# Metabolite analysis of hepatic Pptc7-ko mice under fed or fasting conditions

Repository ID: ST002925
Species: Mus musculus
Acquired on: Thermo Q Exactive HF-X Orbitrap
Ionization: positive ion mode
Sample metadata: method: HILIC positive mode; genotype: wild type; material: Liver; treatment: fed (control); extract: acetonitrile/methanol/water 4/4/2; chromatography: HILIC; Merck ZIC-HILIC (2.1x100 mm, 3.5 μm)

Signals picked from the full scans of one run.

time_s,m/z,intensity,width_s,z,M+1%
652,360.2010,3.1e6,6,1,22
652,809.0107,1.9e6,4,1,20
652,642.0932,6.3e5,3,-,-
652,567.0615,6.3e5,4,-,-
652,699.1143,5.2e5,4,-,-
652,87.0557,4.3e5,8,-,-
652,80.0500,9.2e5,6,-,-
652,292.9818,3.9e5,4,-,-
653,552.0620,3.9e6,4,1,17
653,187.1074,2.2e6,6,-,-
653,149.0574,2.1e6,5,-,-
653,219.0972,1.9e6,5,1,14
653,426.9908,1.5e6,6,-,-
653,150.0757,9.2e5,5,-,-
653,226.0373,8.3e5,5,-,-
653,247.1283,4.9e5,7,-,-
653,192.0240,3.6e5,6,-,-
653,341.1452,3.5e5,3,-,-
653,125.0710,1.3e6,6,-,-
653,85.0289,1.2e6,6,-,-
653,810.5050,1.2e6,5,1,64
653,131.0338,9.4e5,5,-,-
653,172.0602,6.1e5,5,-,-
653,130.1461,4.1e5,6,-,-
653,304.1612,3.6e5,3,-,-
654,144.1018,1.8e6,7,1,12
654,328.1385,1.2e6,5,1,18
654,487.1155,5.7e5,4,-,-
654,700.0980,5.2e5,4,-,-
654,260.1600,4.6e5,4,-,-
654,231.0974,4.0e5,7,-,-
654,504.1549,3.4e5,2,-,-
654,315.1293,9.0e5,5,-,-
654,272.0793,5.6e5,4,-,-
654,189.1230,3.7e5,5,-,-
655,198.1234,4.2e6,4,1,11
655,234.0869,2.8e6,5,1,12
655,542.0678,1.7e6,4,1,16
655,120.0656,1.1e6,5,-,-
655,76.0762,1.1e6,3,-,-
655,154.1336,1.0e6,4,-,-
655,172.0713,9.2e5,4,-,-
655,462.0904,7.5e5,4,-,-
655,524.0571,6.3e5,4,-,-
655,74.0242,6.2e5,3,-,-
655,724.0820,4.4e5,3,-,-
655,291.1545,4.0e5,6,-,-
655,428.0359,3.4e5,3,-,-
656,212.0947,3.8e6,6,1,14
656,88.0398,2.7e6,5,1,4
656,374.1286,2.7e6,3,1,13
656,332.5611,1.3e6,4,2,26
656,379.0840,9.9e5,3,1,14
656,564.0498,9.8e5,4,1,22
656,146.0812,5.4e5,18,-,-
656,99.0556,5.2e5,7,-,-
656,439.1417,3.8e5,3,-,-
656,702.0716,3.5e5,3,-,-
656,189.0867,4.1e6,6,1,9
656,148.0793,2.8e6,5,1,10
656,401.2136,1.9e6,10,1,22
656,276.1185,1.7e6,4,1,10
656,284.1253,1.6e6,5,1,11
656,537.2039,7.3e5,5,1,20
656,111.0554,7.0e5,3,-,-
656,379.1273,4.2e5,4,-,-
656,229.1179,3.9e5,13,-,-
657,298.0963,2.9e6,5,1,11
657,120.0656,1.5e6,3,-,-
657,289.1753,5.5e5,9,-,-
657,213.1230,3.4e5,16,-,-
657,124.0870,2.9e6,11,1,6
657,131.0814,1.5e6,2,-,-
657,168.0765,7.7e5,10,-,-
658,134.1174,2.6e6,23,-,-
658,74.0970,1.8e6,4,-,-
658,145.0606,1.4e6,5,-,-
658,101.0713,1.2e6,15,-,-
658,260.0526,1.0e6,5,-,-
658,347.1556,1.0e6,5,-,-
658,132.0655,5.7e5,12,-,-
658,347.6448,4.8e5,3,-,-
658,250.0929,4.1e5,5,-,-
658,233.1493,3.4e5,4,-,-
658,148.0965,2.4e6,7,1,6
658,130.0862,1.8e6,5,1,7
658,234.1332,1.7e6,5,1,12
658,157.0606,1.5e6,9,1,7
658,335.0732,1.3e6,4,1,12
658,717.1145,1.2e6,3,1,27
658,242.1148,1.2e6,3,-,-
658,559.1576,1.0e6,4,1,14
658,504.0242,6.9e5,5,1,26
658,351.0584,5.8e5,4,-,-
658,129.1022,5.6e5,46,-,-
658,392.1481,4.6e5,5,-,-
658,261.1440,4.4e5,5,-,-
658,448.0289,4.3e5,6,-,-
658,637.1348,3.5e5,5,-,-
659,117.0660,3.5e6,11,1,5
